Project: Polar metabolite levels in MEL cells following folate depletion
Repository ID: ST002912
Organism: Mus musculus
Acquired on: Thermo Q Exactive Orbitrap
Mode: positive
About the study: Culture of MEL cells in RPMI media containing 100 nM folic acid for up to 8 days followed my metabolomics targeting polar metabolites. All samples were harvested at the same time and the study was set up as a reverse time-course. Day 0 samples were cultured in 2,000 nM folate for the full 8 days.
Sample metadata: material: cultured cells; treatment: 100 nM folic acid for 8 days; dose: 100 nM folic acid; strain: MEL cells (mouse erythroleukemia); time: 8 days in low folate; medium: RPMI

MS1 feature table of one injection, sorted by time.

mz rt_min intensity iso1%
140.917 19.90 1.6e5 -
438.723 19.90 1.6e5 -
236.838 19.90 1.4e5 -
454.697 19.90 1.4e5 -
698.637 19.90 1.3e5 -
714.611 19.90 1.3e5 -
315.790 19.90 1.3e5 -
114.091 19.90 1.2e5 -
302.809 19.90 1.2e5 -
492.691 19.90 1.2e5 -
800.591 19.90 1.1e5 -
508.665 19.90 9.4e4 -
736.593 19.90 9.2e4 -
700.635 19.90 8.7e4 -
554.653 19.90 8.7e4 -
652.611 19.90 8.2e4 -
642.696 19.90 8.1e4 -
580.698 19.90 8.1e4 -
722.680 19.90 8.0e4 -
256.863 19.90 7.4e4 -
898.549 19.90 7.3e4 -
838.611 19.90 7.2e4 -
220.864 19.90 7.2e4 -
98.926 19.90 7.0e4 -
87.092 19.90 6.8e4 -
752.566 19.90 6.5e4 -
836.548 19.90 5.8e4 -
494.690 19.90 7.6e4 11
374.749 19.90 6.7e4 -
538.744 19.92 3.7e5 6
254.865 19.92 3.0e5 -
377.791 19.92 1.2e5 -
418.756 19.92 1.0e5 -
342.827 19.92 5.8e4 -
438.788 19.97 7.2e5 4
514.700 19.97 3.8e5 11
176.884 19.97 3.2e5 -
452.699 19.97 2.8e5 -
318.783 19.97 2.5e5 -
336.810 19.97 2.3e5 -
540.743 19.97 1.8e5 -
176.886 19.97 1.5e5 -
616.653 19.97 1.4e5 -
280.827 19.97 1.3e5 -
176.862 19.97 1.0e5 -
418.740 19.97 9.9e4 -
429.240 19.97 9.4e4 -
477.747 19.97 7.1e4 -
280.844 19.97 6.4e4 -
416.741 19.98 4.8e5 -
194.877 20.00 2.7e5 -
614.655 20.00 2.5e5 -
778.610 20.00 1.5e5 -
552.656 20.00 1.4e5 -
738.655 20.00 1.3e5 -
814.566 20.00 9.3e4 -
176.813 20.00 9.2e4 -
816.567 20.00 8.8e4 -
876.568 20.00 7.0e4 -
250.843 20.00 2.0e5 -
332.789 20.02 1.0e5 -
582.272 20.07 9.1e4 -
332.162 20.07 8.7e4 -
251.054 20.07 7.7e4 -
252.048 20.07 6.9e4 -
176.938 20.07 6.8e4 -
243.980 20.14 2.9e5 -
198.923 20.14 1.1e5 -
172.919 20.17 2.6e5 -
176.886 20.17 5.9e4 -
72.081 20.22 3.8e5 -
102.055 20.22 3.6e5 -
84.044 20.22 2.1e5 -
90.091 20.22 2.1e5 -
83.060 20.22 1.3e5 -
87.092 20.22 8.6e4 -
116.107 20.22 6.8e4 -
86.060 20.22 6.7e4 -
101.071 20.22 6.6e4 -
88.076 20.24 3.0e5 -
85.076 20.24 7.2e4 -
90.055 20.24 6.3e4 -
128.953 20.37 3.5e5 -
87.092 20.42 6.1e4 -
322.832 20.50 7.2e4 -
124.087 20.57 2.3e5 -
160.901 20.59 7.7e5 -
266.865 20.60 1.4e5 -
250.891 20.62 9.7e4 -
102.013 20.72 7.6e4 -
143.040 20.77 5.7e5 -
89.107 20.77 3.3e5 -
90.091 20.77 6.3e4 -
87.092 20.77 6.0e4 -
74.060 20.94 1.3e5 -
87.092 20.94 1.2e5 -
